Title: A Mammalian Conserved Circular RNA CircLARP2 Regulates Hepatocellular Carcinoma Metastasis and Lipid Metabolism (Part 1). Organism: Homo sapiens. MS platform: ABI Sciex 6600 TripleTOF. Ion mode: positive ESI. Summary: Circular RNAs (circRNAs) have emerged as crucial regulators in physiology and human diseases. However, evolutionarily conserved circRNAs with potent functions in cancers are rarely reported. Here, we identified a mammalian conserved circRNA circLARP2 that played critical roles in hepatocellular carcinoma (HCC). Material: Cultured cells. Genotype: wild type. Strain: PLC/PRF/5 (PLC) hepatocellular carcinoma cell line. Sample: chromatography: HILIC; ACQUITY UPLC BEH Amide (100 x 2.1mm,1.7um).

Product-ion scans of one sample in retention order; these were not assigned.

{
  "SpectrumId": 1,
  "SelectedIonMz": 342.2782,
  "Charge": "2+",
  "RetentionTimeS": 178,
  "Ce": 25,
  "x": [301.252,301.754,321.765,322.267],
  "abundance": [999,320,141,51]
}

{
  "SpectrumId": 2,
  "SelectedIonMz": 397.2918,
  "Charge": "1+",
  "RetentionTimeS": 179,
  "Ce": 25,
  "x": [320.225,338.236,355.212,356.202,374.213,397.291],
  "abundance": [13,69,13,88,15,999]
}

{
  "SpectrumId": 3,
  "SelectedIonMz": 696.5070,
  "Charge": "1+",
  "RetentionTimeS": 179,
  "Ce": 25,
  "x": [295.194,313.204,331.215,336.219,366.231,369.231,387.241,410.255,415.236,456.262,576.466],
  "abundance": [144,652,191,52,126,360,60,41,999,63,76]
}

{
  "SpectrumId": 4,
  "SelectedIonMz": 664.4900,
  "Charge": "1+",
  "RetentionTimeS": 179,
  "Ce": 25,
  "x": [184.073,338.236,383.221,424.247,439.201,440.205,443.278,495.266,496.268,523.400,551.328,552.331,591.448,608.393],
  "abundance": [147,93,999,96,33,49,35,128,323,33,72,289,44,166]
}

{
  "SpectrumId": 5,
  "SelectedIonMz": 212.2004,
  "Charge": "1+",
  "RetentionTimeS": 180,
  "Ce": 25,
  "x": [81.070,83.086,93.070,95.086,97.065,97.101,100.076,107.086,109.101,111.080,111.117,114.091,121.101,123.117,125.096,128.107,135.117,139.112,142.122,149.132,153.163,156.138,167.154,177.163,190.017,195.174,197.095,212.199],
  "abundance": [68,95,26,85,47,157,65,45,46,62,77,92,92,32,44,60,66,30,42,35,33,27,65,381,32,286,33,999]
}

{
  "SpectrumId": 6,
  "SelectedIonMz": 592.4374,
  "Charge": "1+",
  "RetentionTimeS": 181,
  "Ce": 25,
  "x": [104.107,229.144,329.175,336.197,352.192,354.208,395.235,533.256,592.436],
  "abundance": [76,23,23,31,72,731,32,26,999]
}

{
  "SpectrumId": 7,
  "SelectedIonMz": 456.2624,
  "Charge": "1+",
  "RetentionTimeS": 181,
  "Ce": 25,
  "x": [295.194,313.204,331.215,336.220,355.251,369.230,387.239,410.257,415.236,456.258],
  "abundance": [200,999,294,93,35,353,46,41,669,41]
}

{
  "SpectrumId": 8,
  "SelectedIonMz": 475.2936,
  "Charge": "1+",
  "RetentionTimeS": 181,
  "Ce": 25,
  "x": [80.948,90.977,95.086,102.855,116.052,181.781,210.951,250.939,295.194,304.260,313.205,331.217,336.222,338.236,340.230,353.267,355.151,369.230,415.237,429.185,434.216,437.220,452.216,470.218],
  "abundance": [68,105,64,52,61,60,61,74,220,325,999,273,70,130,136,64,168,505,783,252,160,94,422,65]
}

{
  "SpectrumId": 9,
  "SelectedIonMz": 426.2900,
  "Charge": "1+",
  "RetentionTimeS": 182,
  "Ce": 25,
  "x": [85.029,90.977,220.933,304.261,320.225,338.236,357.993,366.231,407.256,426.291],
  "abundance": [64,65,55,103,70,251,31,999,67,70]
}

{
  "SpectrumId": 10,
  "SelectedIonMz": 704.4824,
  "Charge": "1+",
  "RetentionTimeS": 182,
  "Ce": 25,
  "x": [86.097,184.073,704.485],
  "abundance": [30,999,78]
}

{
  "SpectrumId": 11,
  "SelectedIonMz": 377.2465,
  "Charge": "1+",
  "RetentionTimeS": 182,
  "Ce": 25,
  "x": [90.977,295.194,313.204,331.215,336.220,354.210,355.253],
  "abundance": [69,151,999,295,129,105,42]
}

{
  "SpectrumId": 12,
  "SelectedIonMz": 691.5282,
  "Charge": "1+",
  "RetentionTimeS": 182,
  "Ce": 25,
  "x": [90.976,184.073,185.075,350.254,368.263,379.263,391.280,413.307,435.292,453.299,551.102,631.526,691.528],
  "abundance": [6,36,7,32,30,25,6,5,6,24,8,10,999]
}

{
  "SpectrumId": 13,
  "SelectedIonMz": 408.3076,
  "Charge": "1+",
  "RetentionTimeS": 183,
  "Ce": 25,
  "x": [80.948,81.019,89.060,90.977,94.027,108.042,122.058,133.085,136.073,149.023,150.089,164.104,178.120,192.135,195.122,206.151,221.175,236.162,248.162,250.177,266.172,321.229,338.236,339.239,366.230,367.234,406.290,408.313],
  "abundance": [97,618,64,54,218,52,45,44,71,39,96,103,107,75,55,128,186,99,83,809,260,64,60,309,118,999,44,45]
}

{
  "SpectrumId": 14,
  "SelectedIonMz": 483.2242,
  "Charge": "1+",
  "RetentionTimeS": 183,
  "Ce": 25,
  "x": [90.977,97.026,198.989,278.893,288.922,342.308,353.265,363.181,381.192,391.213,404.207,437.218],
  "abundance": [30,55,242,31,31,52,172,327,109,52,36,999]
}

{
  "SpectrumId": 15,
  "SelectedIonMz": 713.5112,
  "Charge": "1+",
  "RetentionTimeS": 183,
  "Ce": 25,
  "x": [184.073,301.211,301.808,313.204,369.232,383.216,401.244,432.226,435.286,440.382,475.283,495.440,496.445,713.510],
  "abundance": [6,34,6,17,10,7,10,44,30,8,6,8,16,999]
}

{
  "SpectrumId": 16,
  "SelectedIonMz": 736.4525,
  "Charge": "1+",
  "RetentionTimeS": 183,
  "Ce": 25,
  "x": [90.977,184.072,332.140,351.158,395.184,407.186,420.193,439.376,447.138,589.388,630.413,662.418,663.426],
  "abundance": [36,46,58,34,32,36,40,36,30,999,112,97,78]
}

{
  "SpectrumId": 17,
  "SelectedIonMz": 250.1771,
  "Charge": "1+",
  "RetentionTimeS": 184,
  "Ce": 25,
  "x": [232.133,250.177],
  "abundance": [5,999]
}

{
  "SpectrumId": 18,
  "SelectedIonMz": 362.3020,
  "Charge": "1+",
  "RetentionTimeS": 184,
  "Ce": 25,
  "x": [80.948,81.069,90.977,96.922,158.963,164.920,174.130,215.067,226.889,226.950,244.901,253.864,266.891,294.878,300.289,301.809,316.867,321.203,327.251,339.242,362.300],
  "abundance": [5,6,36,8,23,36,11,11,5,8,5,11,15,47,12,6,14,12,23,84,999]
}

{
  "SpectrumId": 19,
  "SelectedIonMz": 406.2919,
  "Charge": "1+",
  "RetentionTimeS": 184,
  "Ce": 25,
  "x": [248.162,266.172,360.323],
  "abundance": [463,999,319]
}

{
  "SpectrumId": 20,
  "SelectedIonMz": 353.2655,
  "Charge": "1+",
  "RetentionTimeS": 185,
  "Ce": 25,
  "x": [80.948,90.977,95.086,102.114,109.101,176.128,261.221,353.265],
  "abundance": [9,19,7,7,7,6,8,999]
}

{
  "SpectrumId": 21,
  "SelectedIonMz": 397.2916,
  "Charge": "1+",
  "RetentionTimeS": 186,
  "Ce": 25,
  "x": [397.291],
  "abundance": [999]
}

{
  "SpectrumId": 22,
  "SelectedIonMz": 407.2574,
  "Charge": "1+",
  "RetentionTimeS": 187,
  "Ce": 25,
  "x": [90.977,149.023,249.165,266.172,267.175,320.225,338.236,361.327,366.231,407.254],
  "abundance": [48,151,42,53,86,72,349,39,999,39]
}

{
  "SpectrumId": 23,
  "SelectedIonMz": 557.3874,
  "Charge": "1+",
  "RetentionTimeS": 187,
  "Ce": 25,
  "x": [90.977,122.071,436.324,437.128,499.189,511.160,517.163,557.389],
  "abundance": [31,999,206,82,100,57,31,44]
}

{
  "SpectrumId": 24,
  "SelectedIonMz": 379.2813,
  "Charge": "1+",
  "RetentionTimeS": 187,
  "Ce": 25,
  "x": [80.948,82.945,90.977,107.050,137.132,328.863,332.038,337.973,338.194,379.281],
  "abundance": [19,6,38,6,7,29,7,16,15,999]
}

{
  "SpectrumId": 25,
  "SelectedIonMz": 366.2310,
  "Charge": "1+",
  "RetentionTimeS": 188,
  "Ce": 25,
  "x": [80.948,84.960,90.977,220.933,320.226,338.236,361.253,366.231],
  "abundance": [34,29,85,30,180,826,64,999]
}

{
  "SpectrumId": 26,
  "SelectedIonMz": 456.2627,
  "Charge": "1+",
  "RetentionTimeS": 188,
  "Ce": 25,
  "x": [80.948,90.977,262.921,295.193,313.204,331.214,336.219,354.232,369.230,387.240,388.224,410.258,415.236,456.263],
  "abundance": [40,126,38,181,999,329,99,31,370,55,40,55,740,32]
}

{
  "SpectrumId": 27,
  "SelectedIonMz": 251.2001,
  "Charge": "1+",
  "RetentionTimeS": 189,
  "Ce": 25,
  "x": [79.055,80.948,81.070,85.102,93.070,95.086,97.065,99.081,107.086,109.101,113.096,119.086,121.101,123.117,127.112,131.086,133.101,135.080,135.117,141.127,147.117,149.096,149.132,159.117,191.180,215.179,233.189,251.203],
  "abundance": [51,50,108,54,78,124,67,61,95,81,83,87,138,51,82,53,113,108,81,72,66,73,62,55,57,241,264,999]
}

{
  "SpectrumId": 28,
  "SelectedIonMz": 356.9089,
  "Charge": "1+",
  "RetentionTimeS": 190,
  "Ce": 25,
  "x": [80.948,90.977,101.060,158.964,216.019,220.934,287.007,288.921,328.862,338.340,339.344],
  "abundance": [35,620,56,39,31,999,31,463,32,104,445]
}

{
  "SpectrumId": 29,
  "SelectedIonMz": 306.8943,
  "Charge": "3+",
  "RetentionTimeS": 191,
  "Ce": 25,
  "x": [90.977,158.964,216.899,238.907,260.887,275.200,289.179],
  "abundance": [999,96,84,190,74,38,84]
}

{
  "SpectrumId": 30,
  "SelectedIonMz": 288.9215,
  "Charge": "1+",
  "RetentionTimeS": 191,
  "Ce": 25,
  "x": [90.977,220.934],
  "abundance": [999,595]
}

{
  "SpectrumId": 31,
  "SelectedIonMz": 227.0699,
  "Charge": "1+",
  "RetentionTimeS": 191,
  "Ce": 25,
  "x": [84.960,90.977,102.971,125.986,143.997,158.964,163.028,167.013,184.099,210.185],
  "abundance": [180,999,33,92,155,168,34,34,40,191]
}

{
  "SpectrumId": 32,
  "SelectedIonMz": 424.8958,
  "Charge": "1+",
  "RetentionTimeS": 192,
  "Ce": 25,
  "x": [80.948,90.977,95.086,96.922,133.101,161.029,214.094,220.934,288.921,300.288,323.243,341.254,356.851,374.860],
  "abundance": [31,495,33,41,34,174,42,999,682,37,46,96,43,31]
}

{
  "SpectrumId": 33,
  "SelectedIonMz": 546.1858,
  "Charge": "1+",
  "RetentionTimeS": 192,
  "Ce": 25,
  "x": [80.948,90.977,104.107,184.072,220.934,221.919,262.921,288.923,324.894,327.226,350.891,405.170,410.852,473.157,478.199,487.278,546.181],
  "abundance": [40,953,128,36,55,208,172,47,54,324,48,363,44,999,36,129,171]
}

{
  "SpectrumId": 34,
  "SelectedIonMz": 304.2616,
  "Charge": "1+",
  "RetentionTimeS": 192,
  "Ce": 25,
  "x": [80.948,82.945,90.977,91.055,106.951,113.060,164.920,235.909,236.906,258.884,286.180,304.262],
  "abundance": [18,10,225,7,57,22,11,15,15,21,26,999]
}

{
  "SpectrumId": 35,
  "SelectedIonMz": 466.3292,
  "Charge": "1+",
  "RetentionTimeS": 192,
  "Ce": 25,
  "x": [80.948,90.977,133.101,155.009,262.922,294.315,312.325,334.321,392.290,448.317,466.326],
  "abundance": [54,118,52,31,99,999,551,211,115,372,548]
}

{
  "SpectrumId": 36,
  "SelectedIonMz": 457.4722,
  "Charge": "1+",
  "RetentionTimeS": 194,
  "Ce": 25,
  "x": [90.977,200.201,228.232,256.263,284.294,457.472],
  "abundance": [62,71,991,999,106,522]
}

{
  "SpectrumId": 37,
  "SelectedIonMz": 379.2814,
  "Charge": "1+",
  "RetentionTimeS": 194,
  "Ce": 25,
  "x": [80.948,90.977,95.085,106.951,107.966,146.966,164.920,208.856,216.178,236.875,246.820,254.886,278.924,296.935,310.852,311.126,318.942,328.862,337.973,338.183,356.194,379.281],
  "abundance": [9,35,6,11,6,5,6,6,8,7,5,8,8,7,8,10,7,21,21,8,9,999]
}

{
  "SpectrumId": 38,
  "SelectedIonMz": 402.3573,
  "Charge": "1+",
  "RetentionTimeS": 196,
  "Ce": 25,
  "x": [90.977,136.097,220.934,241.271,299.274,310.310,334.914,385.258,402.352],
  "abundance": [112,86,81,39,70,999,41,52,76]
}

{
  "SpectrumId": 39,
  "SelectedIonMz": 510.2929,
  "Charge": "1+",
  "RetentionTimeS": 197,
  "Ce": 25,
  "x": [86.097,104.107,167.979,184.073,449.240,510.292],
  "abundance": [37,999,296,104,509,658]
}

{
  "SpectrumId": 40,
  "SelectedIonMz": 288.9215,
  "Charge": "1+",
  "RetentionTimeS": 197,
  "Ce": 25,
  "x": [90.977,220.934],
  "abundance": [999,587]
}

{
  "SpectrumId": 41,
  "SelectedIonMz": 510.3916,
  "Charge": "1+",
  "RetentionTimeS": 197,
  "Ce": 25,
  "x": [86.097,104.107,167.979,184.073,449.240,467.250,510.389],
  "abundance": [38,999,333,103,610,37,533]
}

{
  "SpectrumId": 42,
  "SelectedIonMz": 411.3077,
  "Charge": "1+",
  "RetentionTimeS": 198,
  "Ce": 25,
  "x": [81.070,82.945,90.977,95.086,109.101,155.143,220.934,411.306],
  "abundance": [6,10,13,10,6,6,7,999]
}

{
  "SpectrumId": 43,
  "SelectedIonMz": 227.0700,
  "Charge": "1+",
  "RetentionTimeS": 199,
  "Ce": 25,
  "x": [84.960,90.977,102.970,125.986,143.997,158.964,163.027,167.013,184.100,210.184],
  "abundance": [220,999,39,103,166,159,50,38,39,47]
}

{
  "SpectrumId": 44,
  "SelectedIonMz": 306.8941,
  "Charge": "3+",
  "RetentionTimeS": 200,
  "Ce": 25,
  "x": [90.977,158.964,216.899,238.907,260.889,289.180],
  "abundance": [999,94,92,203,82,91]
}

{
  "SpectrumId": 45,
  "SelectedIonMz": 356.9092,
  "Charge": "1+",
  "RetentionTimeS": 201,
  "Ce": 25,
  "x": [90.977,220.934,288.922],
  "abundance": [599,999,476]
}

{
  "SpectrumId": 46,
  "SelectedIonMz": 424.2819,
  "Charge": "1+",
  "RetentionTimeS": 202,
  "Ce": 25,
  "x": [80.948,90.977,96.993,133.086,149.023,158.963,214.885,214.905,220.934,222.126,226.952,237.149,239.149,252.135,266.151,288.921,301.851,356.846],
  "abundance": [58,754,142,54,78,53,32,33,999,32,35,48,37,38,35,783,31,50]
}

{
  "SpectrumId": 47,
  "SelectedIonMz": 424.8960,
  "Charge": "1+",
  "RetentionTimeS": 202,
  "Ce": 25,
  "x": [90.977,95.086,96.922,158.965,220.934,288.921,341.249],
  "abundance": [545,39,31,31,999,687,36]
}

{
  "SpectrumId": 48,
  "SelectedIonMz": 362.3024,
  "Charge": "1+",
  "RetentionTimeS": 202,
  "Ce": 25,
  "x": [80.948,84.088,90.977,96.922,125.134,129.875,150.939,151.174,157.851,158.964,164.920,213.962,221.873,226.890,226.949,244.900,253.863,266.890,271.874,294.878,298.932,300.286,316.870,321.208,327.251,339.218,362.299],
  "abundance": [28,8,121,25,10,10,10,11,10,94,111,36,10,18,42,22,30,41,19,134,13,31,48,12,45,12,999]
}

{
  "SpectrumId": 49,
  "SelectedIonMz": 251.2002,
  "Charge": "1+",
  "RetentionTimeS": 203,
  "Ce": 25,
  "x": [79.055,80.948,81.070,93.070,95.050,95.086,97.065,99.081,107.086,109.101,113.096,119.085,121.101,123.117,127.111,131.085,133.101,135.080,135.117,141.127,147.117,149.096,149.132,167.143,191.179,215.179,233.190,251.203],
  "abundance": [65,54,102,88,52,133,66,61,90,83,80,89,152,58,91,63,111,118,83,63,67,66,70,51,55,256,270,999]
}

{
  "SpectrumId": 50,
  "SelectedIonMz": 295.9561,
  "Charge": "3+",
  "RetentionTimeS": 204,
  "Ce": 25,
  "x": [80.948,82.945,90.977,168.964,228.037,278.218,279.231],
  "abundance": [73,32,999,53,168,76,63]
}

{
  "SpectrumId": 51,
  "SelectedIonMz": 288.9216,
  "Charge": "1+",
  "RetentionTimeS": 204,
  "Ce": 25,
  "x": [90.977,220.934],
  "abundance": [999,587]
}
